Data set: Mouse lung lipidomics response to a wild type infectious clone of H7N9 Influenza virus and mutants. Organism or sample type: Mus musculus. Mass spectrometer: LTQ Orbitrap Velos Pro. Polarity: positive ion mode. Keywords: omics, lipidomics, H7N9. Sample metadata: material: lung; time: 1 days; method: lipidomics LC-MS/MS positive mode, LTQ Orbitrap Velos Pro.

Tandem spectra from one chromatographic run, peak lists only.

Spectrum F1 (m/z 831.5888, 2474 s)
183.9732 (4), 203.0962 (9), 204.0612 (5), 219.0437 (100), 220.0706 (61), 221.0263 (15), 283.0596 (3), 549.7028 (6), 571.4791 (4), 637.3663 (4), 645.5784 (3), 646.5630 (17), 729.3531 (3), 730.5104 (5), 744.4161 (9), 745.5704 (9), 771.0031 (4), 771.6444 (6), 774.5769 (3), 787.7965 (3), 788.5641 (3), 813.3754 (16)

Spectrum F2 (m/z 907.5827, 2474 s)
265.0081 (4), 283.0190 (100), 339.2893 (7), 625.5178 (11), 647.4996 (16)

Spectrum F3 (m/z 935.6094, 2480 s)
217.2127 (6), 346.2142 (3), 362.2505 (3), 524.3097 (4), 562.3282 (4), 577.4026 (100), 578.5714 (6), 579.6016 (7), 595.4194 (7), 640.5637 (24), 685.9042 (4), 697.3494 (4), 742.5228 (7), 797.8340 (6), 799.5671 (3), 803.6589 (5), 815.6184 (19), 848.6117 (3), 850.4390 (8), 879.5664 (3), 917.7446 (7), 918.8340 (3)

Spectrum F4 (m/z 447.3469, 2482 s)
83.1174 (4), 85.1146 (27), 99.1121 (23), 141.0773 (100), 148.9838 (7), 167.0244 (3), 289.1086 (85), 307.1689 (82)

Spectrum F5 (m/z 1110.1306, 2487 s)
635.3891 (32), 688.4934 (27), 757.4753 (27), 765.6666 (25), 768.5519 (31), 825.8076 (48), 826.6597 (33), 854.3960 (34), 898.0770 (39), 915.6965 (59), 929.3217 (73), 933.8336 (33), 974.5660 (39), 988.5676 (43), 1011.6075 (27), 1021.9906 (67), 1024.6018 (76), 1035.6132 (29), 1054.3171 (39), 1073.7142 (43), 1078.5068 (27), 1092.7181 (100)

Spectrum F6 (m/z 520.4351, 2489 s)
155.1408 (10), 168.1026 (7), 181.2056 (13), 193.0732 (10), 251.2741 (9), 269.2148 (8), 283.1037 (10), 399.3109 (8), 415.9252 (14), 430.3424 (10), 439.3972 (15), 447.4240 (17), 457.4373 (18), 460.2219 (11), 462.2003 (9), 474.4005 (10), 475.3758 (100), 476.1946 (10), 477.0005 (16), 502.5164 (58), 503.3317 (39), 504.1161 (28)

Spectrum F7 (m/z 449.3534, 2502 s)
85.0935 (39), 99.1202 (23), 100.1165 (15), 141.0709 (100), 142.0742 (84), 143.1571 (22), 148.9881 (3), 149.9899 (5), 150.9846 (3), 167.1225 (3), 289.2239 (45), 290.1875 (84), 291.1599 (95), 307.1716 (11), 308.2573 (41), 309.1842 (59), 313.3499 (7), 404.2602 (6), 431.3518 (10), 433.1296 (3)

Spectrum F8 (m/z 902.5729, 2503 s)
286.9564 (100), 455.5063 (35), 456.3083 (27), 469.4294 (36), 470.3943 (40), 599.5925 (9), 603.6144 (8), 639.5143 (9), 651.9989 (7), 717.7307 (11), 800.5802 (24), 815.5807 (40), 816.6617 (28), 817.5895 (95), 842.6399 (12), 844.0077 (9), 845.0405 (9), 857.2527 (10), 857.8621 (7), 883.8828 (7), 884.6665 (36), 885.5941 (12)

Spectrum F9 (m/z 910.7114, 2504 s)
282.9584 (35), 355.0717 (16), 356.0642 (10), 431.1280 (17), 593.5620 (10), 603.6306 (12), 637.2340 (11), 648.7202 (40), 649.6471 (57), 650.6329 (100), 651.5149 (20), 725.6851 (25), 765.5297 (14), 791.6305 (52), 823.6847 (33), 825.5070 (21), 829.6252 (18), 847.6676 (16), 850.5836 (23), 852.5011 (16), 892.6403 (43), 894.0592 (15)

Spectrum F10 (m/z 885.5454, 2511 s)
625.5463 (100), 627.5673 (3), 700.6578 (10), 797.7145 (3), 798.6602 (16), 849.5363 (5), 867.5720 (8)

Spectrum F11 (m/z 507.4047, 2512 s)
141.1303 (6), 155.0625 (22), 156.1034 (8), 195.1106 (7), 224.9321 (7), 253.0251 (4), 303.2291 (5), 304.1858 (6), 307.3195 (4), 308.2101 (4), 389.4501 (5), 419.4044 (5), 444.4333 (8), 447.3831 (14), 448.2940 (17), 449.3846 (8), 461.4176 (13), 462.2953 (100), 463.3595 (5), 489.3128 (66), 490.4203 (11), 491.0588 (5)

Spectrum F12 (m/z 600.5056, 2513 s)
163.1389 (4), 263.2319 (7), 265.2120 (12), 269.1993 (5), 270.1432 (7), 271.2453 (3), 313.2494 (57), 314.2447 (100), 315.2398 (56), 319.2701 (5), 527.5356 (3), 545.6781 (3), 573.0782 (4), 583.5728 (8), 584.4779 (4)

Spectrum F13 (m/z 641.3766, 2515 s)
194.9696 (100), 456.3817 (8), 578.4979 (3), 596.4507 (5), 622.5936 (3), 623.5321 (10), 624.5641 (4)

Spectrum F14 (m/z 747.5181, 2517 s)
184.0730 (100), 185.0762 (13), 301.0783 (4), 447.3358 (5), 463.2181 (10), 465.2379 (4)

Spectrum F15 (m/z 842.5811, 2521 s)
95.0856 (6), 109.1015 (3), 122.0806 (4), 124.9995 (3), 184.0731 (100), 198.9743 (8), 313.2743 (7), 387.2890 (9), 625.5178 (29), 657.5734 (11)

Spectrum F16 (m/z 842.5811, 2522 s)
184.0109 (5), 387.4141 (13), 524.4291 (4), 622.4239 (5), 625.5282 (100), 655.6852 (7), 656.5928 (11), 657.5943 (85), 671.5267 (5), 761.6633 (6), 779.4763 (7), 797.5784 (6), 824.5837 (26)

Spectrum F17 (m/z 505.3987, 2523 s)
200.0432 (25), 200.9376 (17), 221.1375 (11), 222.0704 (8), 251.7247 (8), 281.1662 (23), 283.0551 (51), 341.4155 (10), 343.0208 (13), 376.3884 (19), 379.4569 (17), 406.2361 (10), 407.3335 (11), 437.3708 (12), 442.4450 (19), 445.4753 (16), 447.4859 (11), 458.3064 (32), 460.3071 (100), 487.4986 (44), 488.4463 (20), 497.0602 (24)

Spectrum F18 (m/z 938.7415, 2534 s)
590.4584 (19), 609.6591 (18), 633.7845 (25), 647.5248 (17), 659.6372 (16), 678.7045 (25), 682.2609 (16), 702.4863 (36), 703.5167 (14), 725.5126 (14), 792.6320 (89), 793.6207 (99), 816.6035 (29), 825.9908 (29), 840.6121 (21), 843.5503 (16), 849.6548 (26), 856.6368 (24), 862.1365 (21), 878.8483 (30), 904.3286 (19), 920.7504 (100)

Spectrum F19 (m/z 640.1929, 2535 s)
223.0633 (36), 225.0428 (12), 281.0511 (52), 283.2662 (3), 285.0095 (11), 299.0617 (62), 355.0694 (100)

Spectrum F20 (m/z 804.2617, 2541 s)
184.0185 (5), 223.0360 (6), 281.0019 (41), 297.0786 (15), 341.0428 (11), 355.0182 (39), 371.1160 (56), 389.0172 (7), 418.3311 (5), 419.3073 (6), 429.0636 (59), 445.0659 (45), 503.0683 (100), 519.1970 (25), 523.1930 (8), 524.2505 (8), 619.5104 (19), 740.5330 (14), 741.1870 (55), 745.6073 (5), 785.5858 (14), 786.6262 (10)

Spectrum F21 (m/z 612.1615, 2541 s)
149.0447 (22), 151.0414 (5), 167.0550 (7), 221.0838 (26), 223.0638 (47), 225.0424 (21), 239.0942 (11), 241.0896 (5), 266.9994 (7), 281.0510 (46), 283.0487 (8), 285.0089 (34), 286.0101 (10), 287.0064 (19), 299.0618 (56), 300.0631 (7), 301.0590 (10), 355.0695 (100), 356.0689 (21), 357.0670 (67), 402.9827 (10), 420.9947 (5)

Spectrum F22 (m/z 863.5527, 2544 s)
207.9698 (6), 477.2377 (3), 551.2802 (5), 576.4022 (3), 599.4977 (16), 600.5223 (100), 615.7042 (4), 655.9215 (4), 656.5985 (7), 678.7356 (45), 691.6642 (3), 765.5588 (6), 769.6191 (3), 776.5276 (12), 789.4801 (8), 802.5480 (9), 803.7888 (9), 805.6998 (3), 825.7946 (6), 827.4869 (10), 845.6652 (15), 846.7970 (8)

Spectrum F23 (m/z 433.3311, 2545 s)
85.0982 (26), 99.1138 (12), 127.0240 (45), 141.0605 (56), 148.9623 (29), 210.9110 (5), 275.0529 (100), 289.0801 (98), 293.2017 (20), 307.1591 (21), 318.9502 (3), 320.9220 (30), 322.9661 (20), 415.3593 (11), 416.3232 (4)

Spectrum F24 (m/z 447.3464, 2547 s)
85.0807 (17), 99.0775 (16), 141.0509 (77), 148.9194 (3), 289.0919 (100), 307.1264 (26)

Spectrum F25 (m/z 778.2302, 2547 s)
281.0929 (6), 282.0797 (6), 297.2540 (5), 355.1562 (5), 356.1161 (4), 357.1299 (6), 371.0950 (10), 372.1094 (6), 373.1567 (11), 429.1523 (5), 430.1147 (7), 431.1148 (14), 445.1004 (5), 446.1595 (7), 447.1902 (13), 503.1691 (13), 504.1604 (8), 505.1143 (19), 505.7751 (4), 519.1298 (4), 521.2329 (6), 743.1860 (100)

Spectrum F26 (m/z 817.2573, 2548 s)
599.5593 (21), 600.5485 (100), 601.4944 (59), 632.8682 (3), 633.7360 (14), 645.5778 (3), 646.6185 (4), 737.6152 (3), 799.5863 (3), 800.5430 (5)

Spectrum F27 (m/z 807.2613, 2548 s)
281.1051 (24), 282.0430 (21), 283.0556 (16), 355.1192 (14), 356.0348 (19), 357.0470 (25), 358.0768 (14), 371.1889 (25), 372.0640 (35), 373.1106 (16), 374.1301 (18), 429.1280 (19), 430.1856 (21), 431.2092 (42), 432.1575 (22), 447.2570 (26), 448.2224 (26), 504.1068 (45), 505.0846 (60), 506.2196 (47), 743.4379 (32), 744.2253 (100)

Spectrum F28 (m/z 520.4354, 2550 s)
141.1375 (5), 149.1523 (5), 201.1737 (5), 264.2498 (7), 281.1263 (10), 282.1805 (11), 295.2958 (4), 322.2296 (7), 325.2508 (6), 339.1758 (5), 414.6832 (5), 430.3062 (8), 436.1289 (8), 439.2884 (8), 447.3666 (13), 460.4649 (14), 462.3572 (19), 475.3093 (100), 478.4997 (6), 502.5502 (39), 503.3688 (23), 504.1551 (6)

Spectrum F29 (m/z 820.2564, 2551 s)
184.0934 (7), 194.9323 (11), 575.5372 (13), 576.6179 (6), 600.6624 (7), 601.6819 (3), 602.5024 (5), 625.6079 (19), 626.6251 (3), 634.7062 (4), 635.7496 (8), 647.5408 (100), 648.5293 (48), 649.3539 (4), 666.5673 (3), 759.6149 (4), 760.5182 (4), 761.5930 (9), 801.8003 (6), 802.5360 (10)

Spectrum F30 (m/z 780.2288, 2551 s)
283.0652 (7), 297.1087 (4), 357.0678 (10), 371.1782 (5), 372.1145 (9), 373.0884 (19), 374.1751 (5), 429.3276 (5), 431.1414 (15), 432.1590 (5), 433.2037 (7), 447.2368 (14), 448.1642 (6), 449.1731 (9), 505.1322 (18), 506.0885 (12), 507.1302 (17), 520.9500 (6), 523.1155 (8), 721.5679 (4), 744.4517 (18), 745.2058 (100)

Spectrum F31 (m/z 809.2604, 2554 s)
183.9589 (30), 283.0322 (29), 357.0982 (15), 358.1082 (15), 373.0913 (34), 374.1501 (22), 431.2217 (20), 432.1241 (26), 433.1361 (17), 447.1132 (17), 448.1213 (21), 449.1638 (18), 505.1907 (25), 506.1264 (53), 507.1545 (27), 508.1201 (32), 623.6176 (30), 624.5704 (39), 637.5671 (17), 746.1202 (100), 790.6340 (15), 791.6429 (16)

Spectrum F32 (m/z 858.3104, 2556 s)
207.9439 (6), 283.0384 (14), 575.5088 (7), 576.5206 (5), 597.6898 (7), 598.7067 (9), 615.5208 (11), 651.6962 (16), 672.6572 (8), 673.5956 (100), 757.3514 (4), 759.4872 (5), 760.6527 (11), 769.7319 (6), 770.6194 (25), 771.5675 (84), 797.6323 (4), 798.6772 (8), 799.6683 (4), 800.5553 (4), 839.6096 (7), 840.6575 (11)

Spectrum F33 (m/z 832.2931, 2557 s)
119.0849 (4), 120.9659 (5), 124.9994 (7), 131.0818 (3), 149.0447 (18), 184.0730 (100), 207.9980 (5), 221.0840 (18), 225.0421 (9), 239.0955 (7), 281.0508 (18), 285.0101 (17), 299.0608 (18), 341.0200 (7), 344.9764 (10), 355.0697 (18), 359.0300 (8), 400.9868 (7), 415.0365 (4), 420.1188 (3), 461.2065 (8), 745.4735 (16)

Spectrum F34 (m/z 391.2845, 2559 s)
71.0905 (16), 113.1511 (35), 148.9759 (100), 166.9676 (20), 261.0176 (25), 279.0966 (99), 373.2631 (5)

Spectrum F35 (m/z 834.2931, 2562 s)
120.9662 (16), 132.0606 (6), 184.0731 (100), 185.0734 (7), 207.9974 (81), 341.3029 (9), 344.1154 (7), 355.0735 (13), 445.5390 (7), 475.1390 (7), 649.5161 (47), 661.5180 (7), 746.4586 (9), 747.4895 (81)

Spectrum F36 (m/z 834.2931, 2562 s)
184.0989 (5), 208.0081 (3), 355.0439 (7), 356.1325 (5), 357.1315 (5), 575.6044 (12), 627.6915 (4), 648.7101 (5), 649.5498 (100), 650.4187 (4), 736.6548 (5), 747.6385 (39), 758.5222 (3), 816.5343 (5)

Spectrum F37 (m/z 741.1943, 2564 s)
184.1583 (20), 388.3457 (21), 424.3541 (21), 436.1919 (22), 439.1487 (29), 485.2862 (18), 524.4806 (28), 598.5685 (19), 600.7400 (78), 611.3036 (21), 617.6337 (28), 631.7909 (19), 642.4625 (37), 643.6323 (37), 678.6167 (20), 681.5280 (39), 682.4937 (50), 694.6658 (18), 696.4443 (21), 722.6711 (88), 723.6426 (100), 724.5879 (21)

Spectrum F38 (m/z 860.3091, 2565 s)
207.9960 (12), 286.3099 (9), 547.3353 (6), 599.7395 (11), 600.6427 (16), 653.6780 (27), 673.6893 (11), 674.7054 (12), 675.6396 (100), 683.3635 (6), 698.7354 (8), 743.0488 (10), 762.0372 (13), 762.7313 (6), 771.8973 (13), 772.6603 (24), 773.5392 (68), 800.4969 (24), 801.6174 (9), 802.6028 (26), 814.4863 (8), 842.6741 (37)

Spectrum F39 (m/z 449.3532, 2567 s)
85.0543 (27), 86.0796 (9), 99.0901 (20), 100.1229 (11), 141.0456 (83), 142.0588 (56), 143.1446 (13), 148.8707 (6), 289.0765 (47), 290.1320 (98), 291.1055 (100), 307.1744 (5), 308.1396 (14), 309.2335 (19), 313.3549 (5), 431.3493 (3), 449.3557 (4)

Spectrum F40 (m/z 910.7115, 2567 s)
429.1279 (5), 608.6179 (7), 650.6302 (7), 651.6039 (7), 654.3477 (7), 679.4080 (6), 718.4736 (6), 725.6063 (13), 748.6757 (6), 779.6160 (5), 791.4585 (100), 792.5096 (19), 826.4442 (8), 834.7150 (6), 847.7256 (12), 850.6821 (8), 851.7548 (7), 862.4410 (5), 874.4705 (8), 875.4153 (6), 892.6219 (17), 893.3340 (20)

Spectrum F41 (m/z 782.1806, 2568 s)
184.0731 (20), 189.0945 (1), 234.2413 (2), 243.0869 (1), 304.8638 (1), 615.7702 (1), 736.2651 (1), 740.6697 (1), 782.1880 (100)

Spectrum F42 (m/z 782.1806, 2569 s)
183.9930 (36), 507.1874 (16), 509.2171 (11), 641.6463 (14), 723.5592 (17), 747.0825 (100), 764.6307 (14)

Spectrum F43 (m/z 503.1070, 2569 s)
147.0655 (9), 149.0448 (100), 167.0554 (21), 221.0844 (21), 239.0944 (9), 281.0512 (69), 299.0618 (78), 326.9660 (13), 341.0180 (15), 344.9761 (42), 359.0283 (19), 415.0367 (41)

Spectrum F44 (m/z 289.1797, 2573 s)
106.0830 (28), 107.1082 (17), 114.0535 (13), 147.1565 (9), 149.1739 (9), 153.0948 (11), 161.1892 (10), 191.2272 (9), 203.1693 (8), 219.2289 (12), 226.1705 (12), 227.1493 (11), 229.1779 (18), 231.2100 (10), 244.2325 (15), 245.1784 (8), 247.0810 (28), 248.1349 (13), 261.1386 (14), 271.1985 (100), 272.2060 (38), 273.0500 (8)

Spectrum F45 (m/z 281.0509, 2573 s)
251.0030 (1), 265.0200 (13), 266.9993 (3), 281.0515 (100)

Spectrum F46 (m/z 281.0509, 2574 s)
105.0517 (8), 113.0764 (11), 127.0814 (5), 148.9721 (9), 166.9366 (7), 179.1612 (5), 191.2107 (7), 193.0942 (7), 197.1580 (8), 203.1319 (3), 205.2174 (4), 207.1629 (13), 217.1906 (4), 220.1876 (5), 223.1247 (14), 225.2148 (4), 235.1494 (18), 245.1559 (20), 253.2097 (10), 263.2062 (100), 264.2030 (11), 265.0429 (6)

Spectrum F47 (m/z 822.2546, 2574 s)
116.9730 (4), 120.9661 (13), 154.1784 (4), 184.0731 (100), 195.0027 (25), 207.9089 (4), 222.0133 (58), 223.0170 (6), 483.2507 (4), 494.5346 (4), 557.4053 (5), 600.6064 (4), 622.4753 (5), 631.2493 (4), 806.1874 (5)

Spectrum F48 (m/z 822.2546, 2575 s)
184.0435 (32), 221.8987 (65), 355.0164 (23), 357.1006 (19), 371.1585 (22), 429.1766 (17), 431.1924 (16), 445.0942 (16), 459.4045 (15), 575.5505 (100), 600.5536 (19), 622.6199 (33), 627.7650 (17), 636.5544 (16), 637.6568 (56), 648.6156 (16), 649.5284 (85), 650.6093 (23), 720.5859 (49), 766.5575 (23), 803.5841 (23), 804.5417 (95)

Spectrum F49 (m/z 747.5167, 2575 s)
123.0051 (3), 148.1915 (3), 184.0730 (100), 185.0769 (12), 229.0390 (3), 321.8516 (3), 321.9223 (3), 400.4844 (4), 463.2165 (4), 497.7930 (3)

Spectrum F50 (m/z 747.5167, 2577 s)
184.0730 (36), 185.0686 (9), 301.0521 (19), 337.3127 (11), 362.2296 (12), 363.2877 (8), 364.2855 (15), 365.2866 (12), 384.2589 (7), 463.2105 (9), 467.3042 (8), 469.4034 (17), 509.3574 (9), 575.5583 (100), 604.6300 (16), 606.6843 (26), 621.5566 (36), 649.6541 (28), 689.6401 (11), 704.5836 (7), 729.7793 (38), 730.6262 (8)

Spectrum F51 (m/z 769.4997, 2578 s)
194.9527 (43), 575.5584 (35), 597.5469 (100), 615.5487 (5)

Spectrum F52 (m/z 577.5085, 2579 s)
135.1032 (12), 161.1275 (11), 163.1785 (15), 177.1394 (13), 190.1420 (10), 221.1742 (11), 239.2376 (31), 240.2053 (34), 241.2517 (16), 245.2285 (16), 246.3098 (16), 247.2862 (12), 263.2761 (34), 264.2258 (67), 265.2050 (38), 319.2176 (40), 320.2841 (100), 321.2664 (56), 503.5952 (39), 521.5245 (11), 559.5783 (37), 560.5356 (14)

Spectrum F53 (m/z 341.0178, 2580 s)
91.0575 (3), 324.9869 (100), 341.0179 (92)

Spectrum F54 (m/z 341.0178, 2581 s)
209.0369 (5), 241.2579 (3), 265.3144 (4), 267.3012 (8), 281.2936 (8), 285.3522 (4), 295.0773 (14), 296.1676 (8), 299.1748 (10), 322.3825 (10), 323.2261 (36), 324.3126 (5), 324.9763 (100), 325.9450 (30)

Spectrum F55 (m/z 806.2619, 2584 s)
267.0360 (13), 281.0488 (36), 282.1675 (16), 283.1567 (14), 297.1121 (19), 355.0890 (21), 356.2638 (13), 357.2128 (24), 371.1639 (38), 372.1866 (20), 373.0502 (34), 429.1645 (20), 431.0891 (34), 445.1222 (18), 446.1874 (20), 447.1638 (42), 503.1927 (32), 504.2148 (38), 505.2447 (100), 521.2842 (20), 742.5208 (24), 743.2650 (86)

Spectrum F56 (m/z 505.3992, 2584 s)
199.2488 (7), 221.0415 (16), 222.1195 (13), 223.1716 (19), 281.0352 (70), 281.9723 (60), 282.9858 (95), 327.2126 (7), 343.0738 (30), 387.1297 (7), 401.1872 (7), 416.1346 (7), 417.0857 (43), 418.0229 (7), 444.1039 (8), 459.5459 (12), 460.3512 (100), 474.4304 (8), 487.4630 (38), 488.5942 (8), 489.2206 (8), 496.9003 (13)

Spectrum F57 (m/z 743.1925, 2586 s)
184.1813 (18), 195.0514 (68), 382.2712 (94), 383.2813 (43), 431.2729 (17), 525.0172 (18), 549.5282 (45), 559.4081 (18), 571.5546 (42), 589.5342 (18), 599.6198 (33), 601.6515 (57), 602.6420 (100), 631.6470 (24), 644.7958 (32), 645.5692 (56), 682.9222 (22), 683.6680 (65), 684.5895 (58), 698.6040 (24), 724.6830 (22), 725.6914 (73)

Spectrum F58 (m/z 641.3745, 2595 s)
194.9931 (100), 195.9718 (18), 223.1340 (25), 283.2996 (11), 355.1370 (22), 369.3519 (12), 371.1302 (16), 445.1115 (29), 469.4920 (27), 543.6660 (13), 561.3040 (24), 564.0483 (11), 566.6772 (13), 579.5035 (61), 582.4371 (12), 584.4463 (17), 593.1401 (79), 597.4484 (60), 607.2985 (23), 623.7571 (16), 624.4744 (63), 625.4133 (47)

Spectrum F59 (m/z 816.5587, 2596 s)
184.1156 (10), 198.9322 (15), 309.0092 (6), 437.2705 (6), 453.3621 (3), 463.1060 (5), 513.4352 (6), 531.5742 (6), 535.4190 (6), 599.5482 (100), 627.0130 (5), 630.9474 (11), 631.6238 (93), 675.8375 (7), 697.5682 (5), 747.8684 (3), 755.7493 (3), 756.7654 (10), 771.7257 (9), 778.5309 (3), 798.5868 (17), 799.6887 (8)

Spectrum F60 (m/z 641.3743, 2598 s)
194.9933 (100), 341.3154 (4), 355.0045 (6), 355.9653 (5), 385.2725 (3), 434.4041 (3), 455.0020 (5), 456.3935 (6), 494.4891 (3), 543.4039 (3), 553.3398 (5), 577.6417 (3), 578.5477 (8), 581.5979 (5), 582.4667 (4), 595.8999 (6), 596.5996 (7), 622.9295 (7), 623.5295 (11), 624.4828 (4)

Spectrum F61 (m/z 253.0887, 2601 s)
59.0800 (42), 113.0671 (6), 137.1344 (7), 146.9819 (5), 163.1186 (4), 167.0751 (3), 169.0256 (10), 177.0322 (4), 179.1909 (3), 193.0439 (22), 194.9780 (55), 197.1121 (6), 207.2384 (16), 208.0641 (6), 210.0081 (6), 210.9417 (92), 217.1685 (20), 225.2245 (5), 235.1029 (100), 236.1408 (4)

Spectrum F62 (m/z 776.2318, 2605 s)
266.8936 (3), 280.9701 (18), 297.0668 (10), 340.9923 (5), 355.0306 (19), 371.0561 (27), 389.0103 (7), 429.0643 (26), 445.0221 (23), 503.0836 (47), 519.1298 (12), 725.1888 (4), 740.2280 (15), 741.1365 (100)

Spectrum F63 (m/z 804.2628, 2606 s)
184.2213 (3), 207.1296 (3), 223.0995 (5), 267.0020 (10), 281.0644 (38), 297.1651 (16), 341.0980 (13), 355.0702 (38), 371.0733 (55), 389.1796 (6), 429.1262 (54), 445.1016 (50), 503.0988 (100), 519.1368 (19), 619.6698 (8), 741.1261 (60), 745.5258 (3), 786.6117 (4)
